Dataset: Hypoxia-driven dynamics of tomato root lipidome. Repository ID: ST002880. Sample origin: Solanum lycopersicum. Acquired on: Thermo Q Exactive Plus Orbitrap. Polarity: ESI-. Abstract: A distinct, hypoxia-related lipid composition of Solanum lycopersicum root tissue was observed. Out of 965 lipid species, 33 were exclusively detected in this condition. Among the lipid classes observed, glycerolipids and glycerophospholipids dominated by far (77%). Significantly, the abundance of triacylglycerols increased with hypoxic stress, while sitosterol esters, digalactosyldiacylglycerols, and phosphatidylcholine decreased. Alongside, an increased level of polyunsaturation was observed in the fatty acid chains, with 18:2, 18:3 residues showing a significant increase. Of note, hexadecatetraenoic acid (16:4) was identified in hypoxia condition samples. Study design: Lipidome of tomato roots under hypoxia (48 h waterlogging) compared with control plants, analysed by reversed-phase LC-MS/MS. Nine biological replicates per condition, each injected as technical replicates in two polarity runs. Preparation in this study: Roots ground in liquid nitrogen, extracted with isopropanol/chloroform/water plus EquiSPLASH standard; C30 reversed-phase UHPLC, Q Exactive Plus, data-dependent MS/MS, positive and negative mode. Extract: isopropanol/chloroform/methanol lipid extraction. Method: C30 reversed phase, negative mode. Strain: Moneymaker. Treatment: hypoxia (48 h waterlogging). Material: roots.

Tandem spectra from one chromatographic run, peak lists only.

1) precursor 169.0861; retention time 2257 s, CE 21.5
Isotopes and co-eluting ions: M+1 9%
strong (>30%): 125.0958 169.0857
medium (5-30%): 71.0487 97.0643 125.0597

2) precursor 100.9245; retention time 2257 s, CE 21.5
strong (>30%): 99.9243 100.9245 100.9321 100.9446

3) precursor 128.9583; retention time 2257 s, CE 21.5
strong (>30%): 63.8931 85.0284

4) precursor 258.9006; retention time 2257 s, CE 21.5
strong (>30%): 164.8881 200.8585
medium (5-30%): 226.8078 248.2456

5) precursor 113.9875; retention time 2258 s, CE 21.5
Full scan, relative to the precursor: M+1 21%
strong (>30%): 68.9942 69.9975
medium (5-30%): 59.0486 113.9876

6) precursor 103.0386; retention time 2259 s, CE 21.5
strong (>30%): 57.0331 59.0487
medium (5-30%): 100.9479 103.0387

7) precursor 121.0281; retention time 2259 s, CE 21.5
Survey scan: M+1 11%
strong (>30%): 121.0281
medium (5-30%): 70.6672 70.6714
weak (<5%): 61.3291 81.2347 83.1949 104.4242

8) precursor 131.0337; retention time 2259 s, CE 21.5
strong (>30%): 85.0643 87.0436 99.9242 113.9245 131.0340
medium (5-30%): 64.0661

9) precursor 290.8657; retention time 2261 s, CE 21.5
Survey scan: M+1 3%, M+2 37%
strong (>30%): 258.8755
medium (5-30%): 164.8881

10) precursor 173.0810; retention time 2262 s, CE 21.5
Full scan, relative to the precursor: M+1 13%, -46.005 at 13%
strong (>30%): 111.0801 173.0809
medium (5-30%): 59.0122 78.9531 112.9844 129.0914 153.9406
weak (<5%): 154.1856 157.0821

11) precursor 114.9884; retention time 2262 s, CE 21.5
strong (>30%): 68.9942 71.0284 99.9243
medium (5-30%): 71.0484 97.9299 114.9882

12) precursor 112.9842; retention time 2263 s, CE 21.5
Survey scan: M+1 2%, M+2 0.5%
strong (>30%): 68.9942
medium (5-30%): 112.9842

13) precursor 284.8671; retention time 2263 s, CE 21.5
strong (>30%): 252.8768
medium (5-30%): 112.9841 158.8896

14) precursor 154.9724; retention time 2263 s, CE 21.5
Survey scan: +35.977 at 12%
strong (>30%): 112.9841
medium (5-30%): 58.9900 60.9856 68.9941 69.9188

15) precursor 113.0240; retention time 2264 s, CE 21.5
strong (>30%): 68.9942

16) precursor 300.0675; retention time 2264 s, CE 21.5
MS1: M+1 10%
strong (>30%): 112.9842
medium (5-30%): 84.9556 161.0996 187.9411 211.9380 231.9313 243.9288 255.9285

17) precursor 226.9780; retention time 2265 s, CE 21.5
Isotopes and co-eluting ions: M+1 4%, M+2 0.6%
strong (>30%): 112.9842
medium (5-30%): 68.9942

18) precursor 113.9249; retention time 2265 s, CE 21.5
strong (>30%): 68.9942 69.9976
medium (5-30%): 59.0485 97.9296 113.9248

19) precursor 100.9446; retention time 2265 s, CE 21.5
strong (>30%): 100.9446
medium (5-30%): 71.0640
weak (<5%): 64.9248 71.0598

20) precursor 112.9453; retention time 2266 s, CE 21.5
strong (>30%): 68.9942

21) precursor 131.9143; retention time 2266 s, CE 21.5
strong (>30%): 115.9193
medium (5-30%): 99.9242 100.9322

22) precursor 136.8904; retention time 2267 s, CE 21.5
strong (>30%): 136.8905
medium (5-30%): 93.0330 93.0442
weak (<5%): 50.0072 106.9820 109.0826 112.0283

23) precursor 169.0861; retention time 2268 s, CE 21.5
strong (>30%): 125.0958 169.0859
medium (5-30%): 71.0487 83.0487 123.0797 125.0593
weak (<5%): 68.1000

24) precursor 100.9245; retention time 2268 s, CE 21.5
strong (>30%): 99.9242 100.9244 100.9321 100.9445

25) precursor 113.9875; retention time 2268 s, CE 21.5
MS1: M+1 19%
strong (>30%): 68.9942 69.9976
medium (5-30%): 113.9876
weak (<5%): 59.0486 97.9300

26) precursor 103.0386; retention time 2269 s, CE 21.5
strong (>30%): 57.0331
medium (5-30%): 59.0487 103.0385

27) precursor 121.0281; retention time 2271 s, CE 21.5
strong (>30%): 121.0281
medium (5-30%): 70.5663
weak (<5%): 52.8029 103.5789 110.1711 116.0478

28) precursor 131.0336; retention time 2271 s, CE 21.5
strong (>30%): 85.0643 87.0435 99.9240 113.9247 131.0333
medium (5-30%): 70.9455 84.1090

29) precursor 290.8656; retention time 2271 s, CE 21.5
strong (>30%): 258.8756
medium (5-30%): 164.8878

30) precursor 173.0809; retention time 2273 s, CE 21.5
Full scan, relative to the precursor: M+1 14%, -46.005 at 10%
strong (>30%): 111.0801 173.0808
medium (5-30%): 59.0122 112.9838 129.8775
weak (<5%): 110.1158 155.9697
